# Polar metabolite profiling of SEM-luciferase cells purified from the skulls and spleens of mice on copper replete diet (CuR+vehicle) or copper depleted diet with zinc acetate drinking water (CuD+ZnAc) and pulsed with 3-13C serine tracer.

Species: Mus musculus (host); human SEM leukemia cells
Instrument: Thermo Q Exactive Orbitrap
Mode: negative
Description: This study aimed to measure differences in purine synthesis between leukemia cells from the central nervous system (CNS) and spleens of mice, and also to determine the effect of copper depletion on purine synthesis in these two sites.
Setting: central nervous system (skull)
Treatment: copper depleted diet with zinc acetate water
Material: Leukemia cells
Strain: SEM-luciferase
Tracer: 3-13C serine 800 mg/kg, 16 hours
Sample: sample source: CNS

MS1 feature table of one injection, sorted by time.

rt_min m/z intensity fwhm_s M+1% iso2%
9.43 628.060 1.5e6 13 28 -
9.43 253.051 1.3e6 13 - -
9.43 820.089 8.1e5 9 - -
9.43 251.018 5.0e5 10 - -
9.43 379.031 4.7e5 13 - -
9.43 319.049 4.6e5 17 - -
9.43 362.043 4.5e5 9 - -
9.43 187.098 3.9e5 13 - -
9.43 183.013 3.8e5 25 - -
9.43 89.013 3.6e5 15 - -
9.43 201.041 3.1e5 7 - -
9.43 164.036 2.6e5 7 - -
9.43 281.250 2.5e5 16 - -
9.43 343.079 2.5e5 10 - -
9.45 131.024 1.3e6 21 - -
9.45 423.041 1.3e6 15 - -
9.45 566.115 9.6e5 16 - -
9.45 343.030 9.0e5 16 - -
9.45 441.051 6.0e5 14 - -
9.45 173.027 3.6e5 11 - -
9.45 406.010 3.0e5 13 - -
9.45 125.900 2.1e5 13 - -
9.46 112.988 2.2e6 10 - -
9.46 88.012 1.3e6 25 - -
9.46 191.011 1.1e6 14 - -
9.46 191.013 1.0e6 10 - -
9.46 191.008 4.0e5 11 - -
9.46 351.094 3.7e5 16 - -
9.48 202.073 1.5e6 30 - -
9.48 322.045 8.9e5 14 - -
9.48 298.071 7.8e5 10 - -
9.48 769.082 7.1e5 9 - -
9.48 774.075 3.9e5 15 - -
9.48 615.149 3.9e5 11 - -
9.48 589.025 3.4e5 8 - -
9.50 147.037 8.1e5 11 - -
9.50 290.089 6.6e5 13 - -
9.50 251.042 3.7e5 13 - -
9.50 293.053 3.3e5 14 - -
9.50 422.075 3.3e5 10 - -
9.50 128.010 2.6e5 11 - -
9.52 292.021 1.5e6 8 - -
9.52 557.081 1.3e6 10 - -
9.52 515.106 8.4e5 8 - -
9.52 567.044 7.8e5 9 - -
9.52 274.011 7.6e5 11 - -
9.52 310.032 6.8e5 9 - -
9.52 435.056 4.2e5 10 - -
9.52 338.027 4.1e5 18 - -
9.52 229.036 2.9e5 6 - -
9.52 333.020 2.8e5 13 - -
9.52 954.127 2.7e5 5 - -
9.52 198.005 2.5e5 8 - -
9.54 539.068 3.3e6 11 28 -
9.54 243.028 3.1e6 14 - -
9.54 323.079 2.9e6 17 - -
9.54 381.544 1.9e6 15 34 -
9.54 201.005 1.8e6 25 - -
9.54 354.022 1.5e6 10 - -
9.54 614.148 1.4e6 11 - -
9.54 888.118 8.9e5 7 - -
9.54 464.050 8.8e5 10 - -
9.54 495.041 7.5e5 13 - -
9.54 849.087 6.9e5 8 - -
9.54 455.074 6.2e5 13 - -
9.54 306.067 5.9e5 18 - -
9.54 208.047 5.4e5 21 - -
9.54 451.052 3.9e5 8 - -
9.54 109.041 3.9e5 61 - -
9.54 263.042 3.1e5 19 - -
9.54 372.033 2.6e5 6 - -
9.54 114.937 2.2e5 10 - -
9.56 332.040 2.4e6 13 - -
9.56 481.041 1.9e6 14 50 -
9.56 270.039 1.7e6 11 - -
9.56 350.051 1.6e6 14 - -
9.56 100.041 1.3e6 40 - -
9.56 316.045 1.0e6 16 - -
9.56 102.028 1.0e6 50 - -
9.56 288.050 9.0e5 13 - -
9.56 708.065 7.5e5 9 - -
9.56 229.084 7.5e5 14 - -
9.56 614.081 6.6e5 10 - -
9.56 312.027 4.1e5 11 - -
9.56 773.112 3.5e5 7 - -
9.56 473.060 3.5e5 8 - -
9.58 267.074 2.5e6 14 18 -
9.58 377.035 1.8e6 14 26 -
9.58 755.104 1.7e6 10 - -
9.58 320.358 4.0e5 17 - -
9.58 166.009 3.2e5 14 - -
9.58 396.973 3.1e5 22 - -
9.58 197.972 3.0e5 10 - -
9.58 327.181 2.7e5 19 - -
9.60 140.020 1.4e6 14 - -
9.60 411.060 7.2e5 9 - -
9.60 140.058 7.0e5 10 - -
9.60 140.003 6.6e5 8 - -
9.60 175.989 5.9e5 14 - -
9.60 254.699 5.3e5 13 - -
9.60 739.105 5.2e5 8 - -
9.60 140.023 4.7e5 17 - -
9.60 231.052 4.0e5 29 - -
9.60 184.062 3.9e5 42 - -
9.60 174.964 2.6e5 22 - -
9.60 95.962 2.2e5 8 - -
9.62 275.126 2.1e6 14 - -
9.62 217.990 1.3e6 16 - -
9.62 896.122 1.1e6 10 - -
9.62 605.119 8.2e5 14 - -
9.62 261.029 5.4e5 15 - -
9.62 282.029 5.1e5 14 - -
9.62 416.146 3.6e5 10 - -
9.62 910.155 2.4e5 14 - -
9.64 444.034 3.6e6 11 12 -
9.64 911.122 1.3e6 10 64 -
9.64 585.054 1.2e6 8 - -
9.64 464.099 1.2e6 15 - -
9.64 454.573 9.0e5 18 - -
9.64 314.029 8.8e5 17 - -
9.64 726.074 7.4e5 13 - -
9.64 695.092 7.0e5 11 51 -
9.64 403.557 6.0e5 18 - -
9.64 382.552 5.1e5 11 - -
9.64 651.063 3.7e5 7 - -
9.64 479.086 2.9e5 13 - -
9.64 223.995 2.9e5 8 - -
9.66 770.104 1.7e6 11 68 -
9.66 986.134 1.3e6 9 - -
9.66 377.537 1.1e6 11 - -
9.66 555.065 1.0e6 10 - -
9.66 629.082 6.6e5 11 - -
9.66 106.023 4.3e5 37 - -
9.66 369.023 4.2e5 18 - -
9.66 241.961 4.2e5 16 - -
9.66 227.202 3.8e5 49 - -
9.66 247.047 3.4e5 7 - -
9.66 459.907 3.0e5 28 - -
9.66 275.014 2.9e5 28 - -
9.67 231.028 8.0e5 11 - -
9.67 228.997 7.1e5 13 - -
9.67 630.076 6.7e5 10 - -
9.67 510.042 6.2e5 13 - -
9.67 154.004 3.6e5 8 - -
9.67 321.002 2.9e5 79 - -
9.67 240.052 2.5e5 19 - -
9.67 91.040 2.2e5 13 - -
9.69 161.994 1.6e6 17 - -
9.69 755.078 6.9e5 18 55 -
9.69 140.056 5.9e5 17 - -
9.69 318.988 5.8e5 15 - -
9.69 139.969 5.2e5 18 - -
9.69 370.017 4.8e5 9 - -
9.69 149.028 4.6e5 11 - -
9.69 166.015 4.2e5 63 - -
9.69 285.026 4.1e5 11 - -
9.69 460.007 4.1e5 8 - -
9.69 141.019 3.6e5 20 - -
9.69 219.052 3.6e5 23 - -
9.69 154.051 3.6e5 30 - -
9.69 175.036 3.1e5 7 - -
9.69 200.974 2.7e5 16 - -
9.69 276.129 2.7e5 9 - -
9.69 381.983 2.5e5 13 - -
9.69 211.026 2.0e5 8 - -
9.69 269.132 1.9e5 8 - -
9.71 661.050 2.4e6 7 - -
9.71 802.071 2.2e6 6 20 -
9.71 112.988 1.7e6 16 - -
9.71 141.009 1.4e6 17 - -
9.71 943.092 1.0e6 7 - -
9.71 197.978 9.1e5 33 - -
9.71 118.999 5.5e5 16 - -
9.71 187.062 2.1e5 8 - -
9.71 324.082 1.9e5 7 - -
9.73 520.028 1.9e6 7 - -
9.73 728.053 5.8e5 7 - -
9.73 868.079 4.1e5 5 - -
9.73 727.058 4.1e5 6 - -
9.73 712.058 3.9e5 6 - -
9.73 164.072 3.4e5 55 - -
9.73 197.913 2.6e5 38 - -
9.73 168.031 2.0e5 11 - -
9.73 122.986 1.9e5 9 - -
9.75 379.009 3.5e6 7 - -
9.75 759.030 2.3e6 6 - -
9.75 400.991 1.8e6 8 - -
9.75 900.049 1.2e6 5 - -
9.75 399.044 9.2e5 13 - -
9.75 415.038 9.0e5 9 - -
9.75 489.995 8.1e5 11 - -
9.75 154.981 6.7e5 23 - -
9.75 602.989 5.2e5 15 - -
9.75 223.025 5.0e5 10 - -
9.75 542.009 4.5e5 7 - -
9.75 562.076 4.1e5 8 - -
9.75 825.035 3.3e5 6 - -
9.75 189.041 3.0e5 9 - -
9.75 241.036 2.6e5 18 - -
9.75 225.041 2.1e5 10 - -
